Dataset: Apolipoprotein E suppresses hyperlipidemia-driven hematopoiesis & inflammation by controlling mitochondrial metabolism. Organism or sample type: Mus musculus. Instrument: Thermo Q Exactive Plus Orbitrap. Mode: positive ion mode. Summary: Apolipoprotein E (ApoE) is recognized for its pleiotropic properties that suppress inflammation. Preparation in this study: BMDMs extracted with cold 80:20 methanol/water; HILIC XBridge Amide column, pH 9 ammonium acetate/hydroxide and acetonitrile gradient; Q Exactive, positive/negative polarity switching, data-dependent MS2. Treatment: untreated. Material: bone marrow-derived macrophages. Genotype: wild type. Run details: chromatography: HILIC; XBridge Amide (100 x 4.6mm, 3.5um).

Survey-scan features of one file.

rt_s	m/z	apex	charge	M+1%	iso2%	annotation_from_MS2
448	144.982	4.0e6	-	-	-
448	86.096	3.3e6	-	-	-
448	147.117	2.3e6	-	-	-
448	105.104	1.9e6	-	-	-
450	104.103	3.7e6	-	-	-
450	104.102	1.7e6	-	-	-
455	144.982	4.4e6	-	-	-
457	60.056	2.0e6	-	-	-
462	144.982	5.6e6	-	-	-
462	146.980	2.3e6	-	-	-
465	713.065	1.2e7	1	8	82
465	711.068	1.0e7	1	9	-
465	717.059	5.3e6	1	6	43
465	709.071	5.2e6	-	-	-
470	218.139	7.5e6	1	11	1	C10H20NO4+
472	132.102	6.4e7	1	7	-	C6H14NO2+
472	86.096	4.7e6	1	5	-
472	146.980	3.2e6	-	-	-
474	144.982	7.2e6	-	-	-
475	335.106	3.1e6	1	16	3
479	83.060	7.0e6	-	-	-
482	220.118	1.4e7	1	10	-
482	209.102	5.4e6	1	8	-
482	226.128	4.2e6	1	8	-
484	353.116	1.1e7	1	17	4
484	144.982	8.2e6	1	4	43
484	265.112	6.8e6	1	12	4	C12H17N4OS+
484	231.084	6.2e6	1	8	-
484	133.032	5.8e6	1	5	4
484	170.081	4.8e6	1	8	-
484	242.100	1.8e6	-	-	-
485	150.058	6.1e7	1	6	4	Methionine, C5H11NO2S [M+H]+
485	158.117	4.3e6	1	9	-
485	90.055	2.2e6	-	-	-
487	198.087	4.9e6	1	7	2
489	64.016	6.1e6	-	-	-
489	181.028	5.8e6	1	5	-
489	79.990	5.4e6	-	-	-
489	165.051	2.2e6	1	4	13
489	187.057	2.1e6	-	-	-
490	105.042	4.9e6	1	4	-
490	262.165	2.8e6	1	12	-
492	118.086	2.9e8	1	0	-
492	119.089	1.6e7	1	2	-
492	83.060	1.2e7	-	-	-
492	315.166	7.5e6	1	14	2
492	81.045	4.1e6	1	5	-
492	235.165	3.1e6	1	8	-
494	134.117	4.6e6	1	8	-
494	140.068	4.5e6	1	6	-
494	144.102	3.5e6	1	6	-
495	176.139	7.3e7	1	8	-
495	104.107	2.2e7	1	5	-
495	118.081	1.8e6	-	-	-
495	118.090	1.8e6	-	-	-
497	83.060	1.2e7	-	-	-
497	222.149	3.0e6	1	14	-
500	177.135	5.5e6	-	-	-
502	204.123	6.9e7	1	10	-
502	79.990	1.8e7	-	-	-
502	146.165	4.4e6	1	7	-	C7H20N3+
504	182.081	3.2e7	1	10	-	C9H12NO3+
504	156.042	1.5e7	1	5	7
504	96.922	3.0e6	-	-	-
504	165.054	2.3e6	1	7	-
504	136.076	2.0e6	1	8	-
505	242.079	1.9e7	1	9	7
505	178.024	1.8e6	-	-	-
507	137.943	1.9e6	-	-	-
509	116.891	4.8e6	-	-	-
509	340.055	3.5e6	1	12	16
510	257.993	5.5e6	1	9	12
510	188.825	2.3e6	-	-	-
512	112.896	1.1e8	-	-	-
512	114.893	5.4e7	-	-	-
512	284.805	3.4e6	-	-	-
512	286.802	3.3e6	-	-	-
512	186.828	2.8e6	-	-	-
512	312.845	2.5e6	-	-	-
512	267.930	1.8e6	-	-	-
514	136.940	2.4e8	1	2	15
514	193.998	2.2e7	1	5	13
514	210.873	1.4e7	1	2	52
514	166.951	7.2e6	1	3	14
514	291.975	5.4e6	1	8	22
514	504.803	3.0e6	-	-	-
514	389.951	2.6e6	1	12	-
515	234.917	1.2e8	1	4	21
515	79.990	7.1e7	1	2	10
515	332.894	5.3e7	1	6	27
515	308.849	2.3e7	1	4	56
515	136.936	2.0e6	-	-	-
517	430.871	1.3e7	1	8	34
517	528.848	6.0e6	1	11	45
517	406.826	5.5e6	1	7	64
517	72.081	3.6e6	1	5	-
517	626.823	3.1e6	1	13	47
517	506.801	2.3e6	-	-	-
517	152.935	2.2e6	-	-	-
517	602.780	1.8e6	1	11	86
520	218.943	4.2e7	1	4	14
520	316.920	2.5e7	1	6	20
520	201.934	1.6e7	-	-	-
520	292.875	9.1e6	-	-	-
520	414.897	7.5e6	-	-	-
520	64.016	7.5e6	-	-	-
520	163.978	6.0e6	-	-	-
520	294.873	4.6e6	-	-	-
520	299.910	4.1e6	-	-	-
520	390.852	2.3e6	-	-	-
520	194.899	2.3e6	-	-	-
520	178.024	2.2e6	-	-	-
520	203.932	2.0e6	-	-	-
520	416.895	1.9e6	-	-	-
522	202.969	6.6e7	1	4	7
522	120.966	4.3e7	-	-	-
522	300.946	3.0e7	-	-	-
522	126.022	2.3e7	1	2	4
522	260.928	1.5e7	-	-	-
522	185.960	1.4e7	-	-	-
522	96.922	1.3e7	-	-	-
522	267.963	4.7e6	-	-	-
522	178.925	4.5e6	-	-	-
522	98.919	4.0e6	-	-	-
522	122.964	3.2e6	-	-	-
522	150.977	2.5e6	-	-	-
524	105.042	6.4e7	-	-	-
524	284.972	5.7e7	-	-	-
524	366.975	2.1e7	-	-	-
524	448.978	1.1e7	-	-	-
524	148.004	6.7e6	-	-	-
524	135.003	6.5e6	-	-	-
524	530.981	5.6e6	-	-	-
524	262.925	4.8e6	-	-	-
524	612.983	2.9e6	-	-	-
524	162.050	2.5e6	-	-	-
524	222.907	1.8e6	-	-	-
525	244.954	5.4e7	1	4	32
525	326.957	2.5e7	1	6	29
525	169.986	1.9e7	1	2	4
525	408.960	1.8e7	1	10	33
525	490.963	1.2e7	1	12	29
525	333.992	1.2e7	-	-	-
525	251.989	1.1e7	1	4	5
525	572.965	8.8e6	1	14	31
525	415.995	7.3e6	1	11	-
525	82.945	6.6e6	-	-	-
525	121.974	6.3e6	-	-	-
525	164.948	5.7e6	-	-	-
525	186.992	4.5e6	-	-	-
525	211.012	3.2e6	-	-	-
525	299.009	3.0e6	-	-	-
525	186.986	2.7e6	-	-	-
525	220.909	2.4e6	-	-	-
525	254.983	2.3e6	-	-	-
525	217.006	1.9e6	-	-	-
525	302.912	1.8e6	-	-	-
525	123.971	1.8e6	-	-	-
525	203.977	1.7e6	-	-	-
527	64.016	1.9e8	-	-	-
527	654.968	5.6e6	1	17	33
527	497.998	5.5e6	-	-	-
527	580.000	4.4e6	-	-	-
527	736.970	4.4e6	1	22	37
527	818.973	2.9e6	1	27	40
527	744.006	2.6e6	1	23	-
527	826.009	1.9e6	-	-	-
530	64.016	2.1e8	-	-	-
532	105.042	1.3e8	1	4	-
533	64.016	2.3e8	-	-	-
533	174.014	4.2e6	1	7	-
533	256.017	4.0e6	1	11	-
533	338.019	3.7e6	1	9	-
533	662.003	3.2e6	-	-	-
533	420.023	2.4e6	-	-	-
533	502.026	2.1e6	-	-	-
542	186.987	3.5e6	-	-	-
543	146.019	7.2e7	-	-	-
543	104.989	2.0e6	-	-	-
545	105.042	1.2e8	-	-	-
547	64.016	2.2e8	-	-	-
548	843.519	3.5e6	-	-	-
553	64.016	2.3e8	-	-	-
553	105.042	1.3e8	-	-	-
555	165.013	3.2e6	-	-	-
555	104.989	2.4e6	-	-	-
558	64.016	2.1e8	-	-	-
560	146.019	7.4e7	-	-	-
560	720.014	9.5e6	-	-	-
560	638.011	7.8e6	1	12	-
560	679.513	3.0e6	-	-	-
560	638.513	2.8e6	-	-	-
560	763.020	2.1e6	-	-	-
561	186.992	6.6e6	-	-	-
561	802.518	4.0e6	-	-	-
561	82.026	1.9e6	-	-	-
565	802.016	9.1e6	-	-	-
568	64.016	2.4e8	-	-	-
568	105.042	1.3e8	1	5	-
568	556.009	1.8e6	-	-	-
573	64.016	2.4e8	1	2	-
573	146.019	7.6e7	-	-	-
573	761.015	4.4e7	-	-	-
573	843.017	3.1e7	1	21	-
573	761.516	4.0e6	-	-	-
573	188.999	3.5e6	-	-	-
573	66.334	3.0e6	-	-	-
574	679.012	5.6e7	-	-	-
574	884.019	5.2e6	1	20	-
574	720.515	3.6e6	-	-	-
574	884.521	2.5e6	-	-	-
576	104.992	2.7e8	1	2	-
576	64.016	2.3e8	1	3	-
576	269.014	2.4e6	-	-	-
578	187.004	2.4e6	-	-	-
578	104.996	1.7e6	-	-	-
582	79.990	4.2e6	-	-	-
589	64.016	2.1e8	-	-	-
589	134.019	1.7e7	1	4	-
589	298.025	1.2e7	1	9	-
589	216.022	6.8e6	1	6	-
589	380.028	6.1e6	1	10	-
589	462.031	5.4e6	1	13	-
589	626.036	3.9e6	1	18	-
589	790.041	2.0e6	1	35	-
591	184.094	6.0e6	1	8	-
591	105.996	5.7e6	-	-	-
591	544.034	4.8e6	1	17	-
591	90.055	3.5e6	-	-	-
591	708.038	3.2e6	1	20	-
591	176.041	3.2e6	-	-	-
591	266.097	1.7e6	-	-	-
592	154.059	5.8e6	1	7	-
592	366.975	3.8e6	-	-	-
592	186.988	3.6e6	-	-	-
592	200.068	3.4e6	-	-	-
592	162.112	3.3e6	1	11	-	C7H16NO3+
592	132.077	2.7e6	-	-	-
594	146.019	7.4e7	-	-	-
594	517.012	4.1e6	-	-	-
594	448.978	2.4e6	-	-	-
595	328.035	3.9e6	-	-	-
595	574.045	1.8e6	-	-	-
595	492.041	1.8e6	-	-	-
597	164.029	5.9e6	1	3	-
597	246.032	3.2e6	-	-	-
597	410.038	2.3e6	1	13	-
600	64.016	2.1e8	-	-	-
600	186.988	3.8e6	-	-	-
600	530.982	1.9e6	-	-	-
605	269.014	2.4e6	-	-	-
607	268.993	8.7e6	-	-	-
610	64.016	2.0e8	-	-	-
610	270.002	3.2e7	-	-	-
610	228.022	1.0e7	-	-	-
612	105.042	1.1e8	-	-	-
612	146.019	7.8e7	1	5	-
612	352.005	2.1e7	1	20	-
612	435.009	4.0e6	-	-	-
612	350.979	2.1e6	-	-	-
613	268.987	4.5e6	-	-	-
613	186.987	4.1e6	-	-	-
613	350.983	2.1e6	-	-	-
617	64.016	2.0e8	-	-	-
617	448.015	2.2e6	-	-	-
617	298.025	2.2e6	-	-	-
617	530.019	1.9e6	1	13	-
617	216.022	1.7e6	-	-	-
618	284.009	4.4e6	-	-	-
618	120.003	3.5e6	-	-	-
618	366.012	2.3e6	-	-	-
618	202.006	2.0e6	-	-	-
618	612.020	1.9e6	-	-	-
620	105.996	5.5e6	-	-	-
626	64.016	2.0e8	-	-	-
626	355.046	1.8e7	1	10	-
626	519.053	1.1e7	1	14	6
626	601.055	9.1e6	1	15	9
626	296.066	6.5e6	1	8	-
626	683.057	5.9e6	1	22	14
626	765.060	5.4e6	1	18	9
626	847.062	3.2e6	1	27	-
626	722.037	2.1e6	1	13	-
628	191.040	3.2e7	1	5	1
628	273.043	1.7e7	1	8	-
628	147.076	1.5e7	1	6	-	Glutamine, C5H10N2O3 [M+H]+
628	437.049	1.2e7	1	15	3
628	444.098	8.4e6	1	16	-
628	130.050	3.7e6	1	6	-
628	619.197	1.9e6	1	25	-
630	280.092	8.0e7	1	8	1	C8H20NO6P [M+Na]+
630	362.095	2.6e7	1	11	2
630	537.195	1.2e7	1	18	4
630	258.110	1.1e7	1	9	-
630	526.101	6.0e6	1	16	-
630	608.104	3.8e6	1	20	-
630	448.143	3.1e6	1	16	11
630	169.058	2.6e6	-	-	-
630	104.989	2.0e6	-	-	-
630	772.108	1.8e6	1	26	-
631	104.107	3.9e7	1	5	-
631	690.106	3.4e6	1	18	-
636	266.983	4.6e6	1	5	-
636	162.998	4.6e6	1	5	-
636	348.986	4.2e6	-	-	-
636	184.980	4.1e6	-	-	-
636	430.989	3.0e6	-	-	-
636	512.992	2.4e6	1	11	-
636	594.995	2.0e6	1	23	-
638	64.016	1.9e8	-	-	-
638	150.014	2.2e6	-	-	-
643	64.016	2.1e8	-	-	-
644	268.998	4.9e8	-	-	-
644	186.995	4.3e8	1	4	-
644	104.992	2.7e8	1	2	-
644	351.001	2.5e8	-	-	-
644	433.004	1.8e8	1	12	-
644	515.008	1.2e8	-	-	-
644	597.010	8.2e7	1	15	-
644	146.019	8.0e7	-	-	-
644	680.015	9.8e6	1	24	-
644	762.018	8.3e6	1	22	-
644	271.002	5.5e6	-	-	-
644	66.334	3.2e6	-	-	-
644	802.518	3.0e6	1	16	-
644	707.987	2.1e6	-	-	-
644	75.445	2.0e6	-	-	-
644	543.982	2.0e6	-	-	-
646	186.988	4.0e6	-	-	-
649	342.030	2.4e6	-	-	-
651	260.027	3.0e6	-	-	-
651	584.983	2.4e6	-	-	-
651	104.989	2.3e6	-	-	-
651	238.045	2.1e6	-	-	-
651	424.033	2.1e6	-	-	-
652	64.016	2.0e8	-	-	-
654	268.983	4.3e6	-	-	-
657	146.019	7.5e7	-	-	-
657	516.011	1.6e7	-	-	-
657	748.988	1.9e6	-	-	-
657	845.023	1.8e6	-	-	-
659	599.015	3.3e6	-	-	-
659	128.953	2.2e6	-	-	-
662	187.006	2.2e6	-	-	-
664	105.996	5.9e6	-	-	-
664	269.014	2.4e6	-	-	-
664	692.517	1.8e6	-	-	-
666	64.016	2.2e8	-	-	-
666	105.042	1.1e8	-	-	-
666	192.024	1.0e7	1	6	-
666	214.006	9.3e6	1	7	-
666	296.009	9.0e6	1	8	-
666	378.012	6.6e6	1	11	-
666	460.015	5.7e6	1	12	-
666	542.019	4.7e6	1	15	-
666	624.021	3.8e6	1	17	-
666	148.060	3.3e6	-	-	-	glutamic acid, C5H9NO4 [M+H]+
666	706.023	2.8e6	1	22	-
666	187.004	2.5e6	-	-	-
666	788.026	2.4e6	1	21	-
666	870.028	1.7e6	1	27	-
667	146.019	8.0e7	-	-	-
667	651.517	2.3e6	-	-	-
667	526.988	1.8e6	-	-	-
667	733.520	1.7e6	-	-	-
669	64.016	2.2e8	1	3	-
670	625.984	2.4e6	1	24	-
670	64.018	1.9e6	-	-	-
675	64.016	2.2e8	-	-	-
677	292.960	2.8e6	-	-	-
677	666.986	2.1e6	-	-	-
677	104.988	2.1e6	-	-	-
680	105.996	4.9e6	-	-	-
680	186.988	3.4e6	-	-	-
682	178.009	1.2e7	1	9	1
682	610.005	2.9e6	1	14	-
682	692.008	2.3e6	1	13	-
684	281.994	1.3e7	1	7	-
684	199.991	1.1e7	1	4	-
684	260.012	7.7e6	1	6	-
684	363.997	7.5e6	1	8	-
684	284.972	6.9e6	-	-	-
684	446.000	5.4e6	1	12	-
684	528.003	3.9e6	1	16	-
685	134.045	6.8e6	1	5	-	C4H7NO4 [M+H]+
685	178.993	1.7e6	-	-	-
687	64.016	8.8e7	-	-	-
687	105.042	5.0e7	-	-	-
687	132.102	3.1e6	-	-	-	C6H14NO2+
690	310.113	1.8e6	1	11	-
692	64.016	6.7e7	-	-	-
693	202.969	6.5e6	1	4	-
693	226.988	2.8e6	1	5	-
697	83.060	9.4e6	-	-	-
697	128.954	4.3e6	-	-	-
698	90.055	3.2e6	-	-	-
702	249.108	1.9e6	1	10	-
703	120.966	3.9e6	-	-	-
703	81.045	2.8e6	-	-	-
707	157.170	5.6e6	1	8	-
